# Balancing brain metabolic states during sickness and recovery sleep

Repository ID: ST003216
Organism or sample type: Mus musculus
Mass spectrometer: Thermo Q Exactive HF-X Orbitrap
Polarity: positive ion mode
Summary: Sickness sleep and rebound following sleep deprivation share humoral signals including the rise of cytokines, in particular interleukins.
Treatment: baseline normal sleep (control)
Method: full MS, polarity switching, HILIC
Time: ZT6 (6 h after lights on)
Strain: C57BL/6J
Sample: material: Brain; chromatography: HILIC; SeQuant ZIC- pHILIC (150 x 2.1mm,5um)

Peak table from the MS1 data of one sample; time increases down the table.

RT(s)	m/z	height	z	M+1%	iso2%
561	318.1163	5.8e5	-	-	-
561	131.1179	3.4e5	-	-	-
561	76.0303	2.4e5	-	-	-
561	218.0244	2.3e5	-	-	-
561	315.0187	1.7e5	-	-	-
561	355.9789	1.3e5	-	-	-
562	77.0273	4.7e5	-	-	-
562	109.0536	3.4e5	-	-	-
562	121.0446	2.4e5	-	-	-
562	255.0067	1.7e5	-	-	-
562	109.0600	1.6e5	-	-	-
562	99.0804	1.4e5	-	-	-
562	213.1847	1.3e5	-	-	-
562	183.0191	1.2e5	-	-	-
564	106.0499	6.1e5	-	-	-
564	86.0640	3.0e5	-	-	-
564	76.0393	2.2e5	-	-	-
564	364.8992	1.5e5	-	-	-
564	286.0205	1.5e5	-	-	-
566	454.1209	1.2e5	-	-	-
568	342.9170	1.7e5	-	-	-
568	178.9862	1.4e5	-	-	-
568	118.0611	1.4e5	-	-	-
569	313.9828	3.2e5	-	-	-
569	165.0921	2.0e5	-	-	-
570	253.9643	2.0e5	-	-	-
572	135.1015	3.1e6	-	-	-
572	212.0694	3.6e5	-	-	-
572	448.1346	2.1e5	-	-	-
572	362.0977	1.7e5	-	-	-
573	176.1030	4.8e5	-	-	-
574	106.0862	1.2e6	-	-	-
574	159.0764	3.2e5	-	-	-
575	125.0709	2.0e6	-	-	-
575	234.0769	1.6e6	1	7	5
575	212.0703	3.5e5	-	-	-
575	293.0975	2.0e5	-	-	-
575	346.0746	1.6e5	-	-	-
575	363.9856	1.4e5	-	-	-
576	132.1019	2.1e6	-	-	-
576	391.9599	3.5e5	1	27	-
576	367.0532	2.3e5	-	-	-
576	396.9155	1.8e5	-	-	-
576	469.9375	1.2e5	-	-	-
577	102.1277	1.5e6	-	-	-
578	156.9907	5.9e5	-	-	-
578	165.1053	1.4e5	-	-	-
580	123.0403	1.5e5	-	-	-
581	212.1201	3.4e5	-	-	-
581	318.9384	1.4e5	-	-	-
582	135.1015	2.9e6	-	-	-
582	86.0600	1.1e6	-	-	-
582	265.1767	4.2e5	1	13	-
582	249.0364	1.9e5	-	-	-
582	249.0761	1.5e5	-	-	-
582	109.0648	1.4e5	-	-	-
583	248.0478	6.0e5	1	27	69
583	293.0088	1.7e5	-	-	-
583	229.1433	1.4e5	-	-	-
584	193.9978	2.0e6	-	-	-
584	248.0419	1.6e6	-	-	-
584	250.0376	1.7e5	-	-	-
584	174.1488	1.6e5	-	-	-
584	126.0341	1.5e5	-	-	-
585	271.0270	2.9e6	-	-	-
585	287.0008	4.5e5	-	-	-
585	273.0228	2.3e5	-	-	-
585	270.0235	2.0e5	-	-	-
585	345.9911	1.8e5	-	-	-
585	124.0185	1.4e5	-	-	-
586	155.9905	1.3e5	-	-	-
586	249.0784	1.3e5	-	-	-
587	102.1277	1.4e6	-	-	-
587	212.0893	4.1e5	-	-	-
587	258.9197	1.4e5	-	-	-
589	254.9483	4.6e5	-	-	-
590	158.9861	2.2e5	-	-	-
590	203.0525	1.5e5	-	-	-
590	217.0817	1.5e5	-	-	-
590	219.9940	1.4e5	-	-	-
591	276.9302	4.0e5	-	-	-
591	220.9350	2.3e5	-	-	-
591	271.9748	2.0e5	-	-	-
591	428.0363	1.2e5	-	-	-
592	354.9073	1.3e5	-	-	-
593	198.9531	1.5e6	-	-	-
593	236.9378	3.2e5	-	-	-
594	193.9978	2.6e6	-	-	-
594	206.1401	1.3e5	-	-	-
595	212.0895	4.1e5	-	-	-
595	198.9434	3.8e5	-	-	-
595	254.9385	2.6e5	-	-	-
595	174.9920	1.8e5	-	-	-
595	236.9569	1.6e5	-	-	-
595	142.0264	1.5e5	-	-	-
597	135.1015	3.0e6	-	-	-
597	124.0869	2.9e6	-	-	-
597	278.9095	4.3e5	-	-	-
597	338.8857	3.0e5	-	-	-
598	98.9841	2.0e6	-	-	-
598	460.8669	1.7e5	-	-	-
599	578.7749	3.3e5	-	-	-
599	610.1833	2.2e5	-	-	-
599	460.8238	2.0e5	-	-	-
599	539.8369	1.7e5	-	-	-
599	442.8562	1.6e5	-	-	-
600	654.7698	1.1e6	1	10	-
601	140.0107	2.3e6	-	-	-
601	433.8866	1.1e6	-	-	-
601	400.9003	9.7e5	-	-	-
601	636.7591	9.4e5	1	12	10
601	556.7930	9.1e5	1	11	-
601	514.8370	7.6e5	-	-	-
601	414.8821	4.2e5	-	-	-
601	734.7360	2.3e5	-	-	-
602	152.1281	1.6e6	-	-	-
602	116.0107	1.1e6	-	-	-
602	274.9478	1.0e6	-	-	-
602	476.8267	3.3e5	-	-	-
602	620.7994	3.1e5	-	-	-
602	294.9377	2.2e5	-	-	-
602	612.8137	1.8e5	-	-	-
602	161.9926	1.3e5	-	-	-
602	104.2134	1.2e5	-	-	-
603	438.8420	2.2e6	-	-	-
603	494.8471	1.1e6	-	-	-
603	120.9661	6.1e5	-	-	-
603	540.8333	5.9e5	-	-	-
603	658.7412	3.9e5	-	-	-
603	454.8159	3.6e5	-	-	-
603	218.9430	3.4e5	-	-	-
603	380.9104	2.7e5	-	-	-
603	399.9039	2.6e5	-	-	-
603	531.8632	1.9e5	-	-	-
603	760.7327	1.7e5	-	-	-
603	714.7470	1.4e5	-	-	-
603	396.8701	1.4e5	-	-	-
605	634.7802	2.3e5	-	-	-
605	794.7025	2.0e5	-	-	-
605	218.9931	2.0e5	-	-	-
605	278.8754	1.8e5	-	-	-
605	680.7661	1.7e5	-	-	-
606	448.8342	3.6e5	-	-	-
606	391.8835	2.6e5	-	-	-
607	353.9203	5.2e5	-	-	-
607	413.8967	2.9e5	1	34	-
607	273.9540	1.5e5	-	-	-
608	193.9978	3.1e6	-	-	-
608	418.8520	4.1e5	-	-	-
608	130.0651	1.3e5	-	-	-
608	374.8496	1.2e5	-	-	-
609	212.0714	2.1e5	-	-	-
610	256.9276	1.6e6	-	-	-
610	358.8756	6.6e5	-	-	-
610	396.8606	2.7e5	-	-	-
610	572.8340	1.6e5	-	-	-
610	554.8141	1.3e5	-	-	-
611	316.8946	2.0e5	-	-	-
611	498.8085	1.7e5	-	-	-
612	176.9616	2.0e6	-	-	-
612	316.9039	1.0e6	-	-	-
612	278.9095	5.3e5	-	-	-
612	212.1208	3.2e5	-	-	-
612	380.8574	1.9e5	-	-	-
612	418.8422	1.4e5	-	-	-
612	520.8336	1.3e5	-	-	-
614	212.0893	4.3e5	-	-	-
615	212.1187	2.7e5	-	-	-
617	142.9481	4.2e5	-	-	-
617	440.8770	1.4e5	-	-	-
618	165.0880	2.4e6	-	-	-
619	333.9303	3.0e5	-	-	-
620	338.8858	5.9e5	-	-	-
620	254.9385	2.2e5	-	-	-
622	212.0896	4.0e5	-	-	-
625	115.1229	1.3e5	-	-	-
626	165.0879	2.3e6	-	-	-
626	212.0894	3.7e5	-	-	-
631	198.9434	3.6e5	-	-	-
632	280.9348	1.5e5	-	-	-
633	165.0880	1.9e6	-	-	-
633	250.0506	1.5e5	-	-	-
634	334.9142	1.5e5	-	-	-
635	360.8676	1.3e5	-	-	-
636	394.8814	1.5e5	-	-	-
637	124.0869	2.7e6	-	-	-
637	234.0769	6.0e5	-	-	-
637	156.9906	5.2e5	-	-	-
639	132.1019	2.4e6	-	-	-
642	258.9195	1.3e5	-	-	-
643	205.0024	5.4e5	-	-	-
643	253.9642	4.2e5	-	-	-
643	220.9349	4.0e5	-	-	-
643	276.9301	3.9e5	-	-	-
643	212.0705	3.3e5	-	-	-
643	410.0404	1.6e5	-	-	-
643	496.8391	1.3e5	-	-	-
644	124.0869	2.6e6	-	-	-
644	212.0982	8.5e5	-	-	-
644	254.9482	6.3e5	-	-	-
644	236.9377	5.6e5	-	-	-
644	416.8727	4.0e5	-	-	-
644	271.9747	3.1e5	-	-	-
644	474.8572	2.4e5	-	-	-
644	396.8985	1.9e5	-	-	-
644	219.9939	1.9e5	-	-	-
645	552.8440	2.6e6	-	-	-
645	374.9165	2.1e6	-	-	-
645	394.8908	1.1e6	-	-	-
645	550.8804	1.1e6	-	-	-
645	728.8075	1.0e6	-	-	-
645	214.9269	5.2e5	-	-	-
645	411.9174	4.7e5	-	-	-
647	88.1120	1.1e6	-	-	-
647	72.0807	1.5e5	-	-	-
649	193.9891	1.1e6	-	-	-
649	314.9436	1.0e6	-	-	-
649	146.9803	8.0e5	-	-	-
650	352.9196	3.0e6	-	-	-
650	193.9750	2.3e6	-	-	-
650	95.9963	2.3e6	-	-	-
650	415.9305	1.7e6	-	-	-
650	352.9160	1.1e6	-	-	-
650	545.9250	1.1e6	-	-	-
650	721.8881	8.7e5	-	-	-
650	584.8180	7.9e5	-	-	-
650	408.8542	5.0e5	-	-	-
650	140.9493	4.2e5	-	-	-
650	902.7942	4.0e5	-	-	-
650	290.9435	3.9e5	-	-	-
650	111.0439	3.7e5	-	-	-
650	370.9648	3.4e5	-	-	-
650	446.8725	2.9e5	-	-	-
651	374.9041	2.2e6	-	-	-
651	194.9816	1.8e6	-	-	-
651	176.9824	1.3e6	-	-	-
651	726.8312	1.2e6	-	-	-
651	176.9586	1.2e6	-	-	-
651	392.9145	8.7e5	-	-	-
651	132.2228	7.9e5	-	-	-
651	585.8159	7.7e5	-	-	-
651	132.2243	6.6e5	-	-	-
651	123.0402	5.2e5	-	-	-
651	176.2879	5.2e5	-	-	-
651	212.0700	4.4e5	-	-	-
651	78.3165	4.2e5	-	-	-
651	572.8147	4.0e5	-	-	-
651	158.9561	3.9e5	-	-	-
652	176.9640	2.6e6	-	-	-
652	176.9632	1.9e6	-	-	-
652	176.9570	1.6e6	-	-	-
652	176.9805	1.5e6	-	-	-
652	239.9669	1.4e6	-	-	-
652	315.9413	1.2e6	-	-	-
652	409.8522	7.9e5	-	-	-
652	220.0018	6.5e5	-	-	-
652	410.9456	5.5e5	-	-	-
652	351.0146	4.9e5	-	-	-
652	371.9651	4.8e5	-	-	-
652	78.3171	4.0e5	-	-	-
652	121.0858	2.6e5	-	-	-
653	550.8678	2.3e6	1	21	-
653	95.9966	2.3e6	-	-	-
653	152.1281	1.7e6	-	-	-
653	194.9946	1.4e6	-	-	-
653	176.9614	1.2e6	-	-	-
653	257.9773	1.2e6	-	-	-
653	897.8522	5.6e5	-	-	-
653	449.8808	5.0e5	-	-	-
653	140.9495	4.4e5	-	-	-
653	239.0678	3.4e5	-	-	-
653	274.9146	3.2e5	-	-	-
653	904.7840	3.1e5	-	-	-
653	144.0655	3.0e5	-	-	-
653	251.1273	2.7e5	-	-	-
653	80.9730	2.4e5	-	-	-
654	176.9782	2.5e6	-	-	-
654	376.8927	2.4e6	-	-	-
654	194.0189	2.3e6	-	-	-
654	552.8561	2.0e6	-	-	-
654	219.0009	1.6e6	-	-	-
654	140.0106	1.3e6	-	-	-
654	352.9550	1.0e6	-	-	-
654	463.1455	6.4e5	-	-	-
654	581.8097	5.0e5	-	-	-
654	78.9938	4.5e5	-	-	-
654	316.9389	4.4e5	-	-	-
654	354.8705	4.3e5	-	-	-
654	273.9171	4.1e5	-	-	-
654	193.2142	3.9e5	-	-	-
654	353.0326	3.4e5	-	-	-
654	217.9715	3.0e5	-	-	-
655	91.0542	1.1e6	-	-	-
655	176.9278	9.2e5	-	-	-
655	194.0052	8.3e5	-	-	-
655	177.6574	7.9e5	-	-	-
657	194.0029	3.1e6	1	12	-
657	217.1069	2.9e6	-	-	-
657	193.9765	2.5e6	-	-	-
657	352.8826	2.4e6	-	-	-
657	352.9854	1.7e6	-	-	-
657	176.9843	1.2e6	-	-	-
657	176.9792	1.0e6	-	-	-
657	728.8205	7.6e5	-	-	-
657	97.0048	7.0e5	-	-	-
657	352.9924	6.7e5	-	-	-
657	450.8785	5.5e5	-	-	-
657	195.1226	4.7e5	-	-	-
657	218.0234	3.5e5	-	-	-
657	165.0880	3.5e5	-	-	-
657	166.1437	2.4e5	-	-	-
658	393.9193	1.0e6	-	-	-
658	200.9905	5.0e5	-	-	-
658	135.0804	3.3e5	-	-	-
659	446.1190	4.1e5	-	-	-
660	488.3940	4.5e5	-	-	-
661	78.9939	3.3e5	-	-	-
661	118.0650	1.9e5	-	-	-
662	119.0855	4.8e5	-	-	-
662	330.1696	2.2e5	-	-	-
663	176.9298	4.1e5	-	-	-
663	171.1491	2.8e5	-	-	-
664	81.0698	2.1e5	-	-	-
665	124.0968	2.1e6	-	-	-
665	176.9818	5.8e5	-	-	-
665	327.2524	3.9e5	-	-	-
665	212.1027	3.4e5	-	-	-
665	172.1695	1.9e5	-	-	-
665	228.1957	1.7e5	-	-	-
667	235.9662	5.9e5	-	-	-
667	194.0132	3.0e5	-	-	-
667	251.1276	2.5e5	-	-	-
667	181.1220	1.8e5	-	-	-
667	193.9570	1.7e5	-	-	-
668	167.1542	1.0e6	1	18	-
668	240.1420	3.6e5	-	-	-
668	131.1179	1.9e5	-	-	-
668	178.0579	1.7e5	-	-	-
668	116.1433	1.4e5	-	-	-
669	193.9926	1.4e6	-	-	-
669	259.9662	5.0e5	-	-	-
669	663.4532	1.5e5	-	-	-
669	90.0549	1.4e5	-	-	-
669	179.1062	1.4e5	-	-	-
670	212.0890	5.3e5	-	-	-
670	383.2174	2.3e5	-	-	-
670	166.1074	1.7e5	-	-	-
671	308.0908	3.6e5	-	-	-
671	176.9434	3.0e5	-	-	-
671	139.0754	2.0e5	-	-	-
671	78.9939	1.7e5	-	-	-
671	228.2322	1.4e5	-	-	-
672	313.1754	2.6e5	-	-	-
672	157.9884	1.3e5	-	-	-
672	133.0860	1.3e5	-	-	-
672	174.1488	1.2e5	-	-	-
673	176.9531	2.3e6	-	-	-
673	215.0942	2.5e5	-	-	-
673	339.3447	1.8e5	-	-	-
673	134.0811	1.3e5	-	-	-
674	212.0902	3.7e5	-	-	-
674	356.2792	1.6e5	-	-	-
674	257.1494	1.2e5	-	-	-
676	352.9229	9.0e5	-	-	-
676	429.0881	4.4e5	-	-	-
676	187.1328	1.6e5	-	-	-
676	177.6597	1.4e5	-	-	-
676	611.1839	1.4e5	-	-	-
677	74.0964	6.7e5	-	-	-
677	284.2946	1.8e5	-	-	-
677	144.1100	1.3e5	-	-	-
677	274.9149	1.2e5	-	-	-
678	101.0709	2.4e5	-	-	-
678	87.0440	1.9e5	-	-	-
678	120.0655	1.8e5	-	-	-
678	530.8779	1.6e5	-	-	-
678	80.9731	1.2e5	-	-	-
679	171.1128	2.8e6	-	-	-
679	172.1331	2.2e5	-	-	-
679	106.0862	2.1e5	-	-	-
679	262.1436	1.6e5	-	-	-
679	214.1018	1.3e5	-	-	-
679	168.1574	1.3e5	-	-	-
680	222.1125	2.2e5	-	-	-
680	191.1106	1.6e5	-	-	-
680	174.1127	1.6e5	-	-	-
680	124.0393	1.2e5	-	-	-
681	176.9904	2.3e6	-	-	-
681	212.1195	3.6e5	-	-	-
682	124.0869	2.4e6	-	-	-
682	83.0603	1.0e6	-	-	-
682	104.1070	5.6e5	-	-	-
682	212.0901	4.3e5	-	-	-
682	109.0648	1.7e5	-	-	-
682	226.1073	1.6e5	-	-	-
682	177.9774	1.4e5	-	-	-
683	212.1009	4.6e5	-	-	-
683	354.9141	3.8e5	-	-	-
683	447.1162	2.6e5	-	-	-
683	89.0709	2.2e5	-	-	-
